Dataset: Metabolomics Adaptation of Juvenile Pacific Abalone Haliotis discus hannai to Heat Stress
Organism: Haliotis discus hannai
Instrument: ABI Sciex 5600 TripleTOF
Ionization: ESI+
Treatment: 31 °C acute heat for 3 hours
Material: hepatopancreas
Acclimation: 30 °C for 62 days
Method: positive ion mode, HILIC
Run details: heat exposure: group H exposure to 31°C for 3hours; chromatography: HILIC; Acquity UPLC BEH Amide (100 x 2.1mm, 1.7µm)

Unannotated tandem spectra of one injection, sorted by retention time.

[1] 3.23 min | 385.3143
mass  Relative intensity
59.0630  25
70.0631  25
96.0867  25
97.0644  50
100.1173  25
111.0486  25
114.0900  75
127.0292  25
128.0703  25
142.0868  25
145.0975  25
155.0813  25
157.0422  25
187.1236  50
196.1374  50
223.1456  50
224.1333  75
240.1699  50
241.1574  50
322.2500  50
340.2564  75
351.2145  100

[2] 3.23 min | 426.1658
mass  Relative intensity
85.0301  67
101.0602  67
114.0915  33
120.0805  100
187.1524  33
202.0719  33
219.0835  33
224.1312  33
241.1487  33
252.7167  29
253.1168  29
258.1427  29
262.9377  29
265.1138  29
275.1976  29
278.0677  29
279.2147  29
285.2417  33
340.2356  33
382.1558  33
385.2883  33
408.2016  33

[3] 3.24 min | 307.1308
mass  Relative intensity
59.0630  6
86.0360  6
98.9816  24
101.0489  6
112.0548  6
118.0885  12
128.0401  6
143.0196  6
145.0265  6
155.0498  6
157.0457  100
175.0529  18
178.0685  5
179.0374  5
187.0313  6
199.0549  6
203.0399  6
204.0664  18
223.0511  6
240.9851  6
246.9287  6
301.1305  6

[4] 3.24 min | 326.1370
mass  Relative intensity
46.0673  33
56.0525  67
59.0500  100
70.0290  33
72.0853  100
74.0613  67
84.0481  67
98.0986  67
100.1159  67
112.0429  33
114.0900  33
115.0542  33
126.0318  33
127.0434  67
128.0512  33
155.0533  33
156.0681  33
157.0457  33
182.1533  67
225.0135  67
227.0671  100
268.0943  100

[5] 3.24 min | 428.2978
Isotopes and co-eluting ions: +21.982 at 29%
mass  Relative intensity
95.0920  25
109.1039  25
112.0563  25
156.0576  25
189.1609  50
198.1519  25
248.0141  21
249.2571  21
253.1391  21
255.0274  21
259.9951  21
261.2724  21
265.1115  21
265.8808  21
268.1035  21
271.0706  21
274.9622  21
279.9972  21
326.2734  25
351.2066  25
410.2968  25
428.2972  100

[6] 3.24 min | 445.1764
mass  Relative intensity
59.0608  50
86.0972  100
114.0870  50
198.1559  50
210.1331  50
219.1043  50
225.1527  50
239.1453  50
254.1507  50
260.1901  50
260.9023  50
262.9355  50
307.1764  50
323.0527  50
341.0241  50
353.2215  50
354.2523  50
355.2342  100
370.2182  50
427.1725  100
428.1431  50
428.3001  100

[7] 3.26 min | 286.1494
mass  Relative intensity
42.0391  5
46.0702  5
59.0629  72
60.0618  8
71.0890  3
81.0719  3
85.0326  10
96.0812  3
100.1145  5
108.0803  3
112.0518  100
114.0945  3
117.0570  3
127.0323  3
128.0369  3
140.0738  3
142.1286  3
157.0439  3
170.1496  5
171.1556  5
195.1507  5
196.9688  5

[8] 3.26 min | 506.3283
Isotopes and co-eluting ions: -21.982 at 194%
mass  Relative intensity
112.0518  3
159.0402  3
184.0777  10
210.1229  3
227.1708  3
250.1609  3
337.2097  3
340.2408  3
354.2231  3
356.2068  3
356.7852  3
359.9882  3
360.1162  3
361.8810  3
370.8863  3
385.9671  3
467.3026  7
484.2028  3
484.3636  7
488.2433  3
504.3495  3
506.3239  100

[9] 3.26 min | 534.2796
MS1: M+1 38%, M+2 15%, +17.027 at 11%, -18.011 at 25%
mass  Relative intensity
83.0859  3
99.0781  3
104.1030  7
143.0179  3
184.0739  3
277.2177  14
308.2289  3
319.2224  17
333.1551  3
337.2380  7
365.2679  3
375.2345  7
393.2620  100
411.2764  7
455.1886  3
473.1777  3
475.2340  3
476.2271  7
491.2474  3
506.3271  17
516.3141  7
534.2787  14

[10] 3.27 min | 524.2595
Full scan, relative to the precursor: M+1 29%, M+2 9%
mass  Relative intensity
56.9662  17
86.0985  17
87.0517  17
104.1159  17
136.1173  17
137.0863  17
154.0418  17
179.0750  20
216.0613  17
249.1772  20
253.1547  17
269.2482  17
274.0913  17
276.3340  17
277.1826  60
351.2171  40
383.2196  20
431.1782  100
463.9791  40
474.2206  20
492.2446  20
524.2537  80

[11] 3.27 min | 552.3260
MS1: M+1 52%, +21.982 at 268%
mass  Relative intensity
73.0525  20
86.0998  17
104.1059  40
112.0876  17
132.1091  17
147.0762  17
157.1760  17
166.0648  17
184.0701  100
192.0087  17
213.1300  20
235.0751  17
243.1342  17
258.1043  17
281.0445  20
355.0753  20
371.1029  20
396.2327  20
431.1753  20
453.3406  20
524.3470  20
534.2559  20

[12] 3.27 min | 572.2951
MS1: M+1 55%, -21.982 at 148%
mass  Relative intensity
76.9675  14
104.1059  17
130.0979  14
135.0847  14
149.1370  14
157.0510  14
170.1496  14
184.0681  100
200.1150  14
236.1471  14
266.0641  14
268.9762  14
372.2244  17
373.2228  17
412.2060  17
420.9480  17
513.2215  17
528.2187  17
536.3074  17
552.3325  33
554.2628  17
572.2987  50
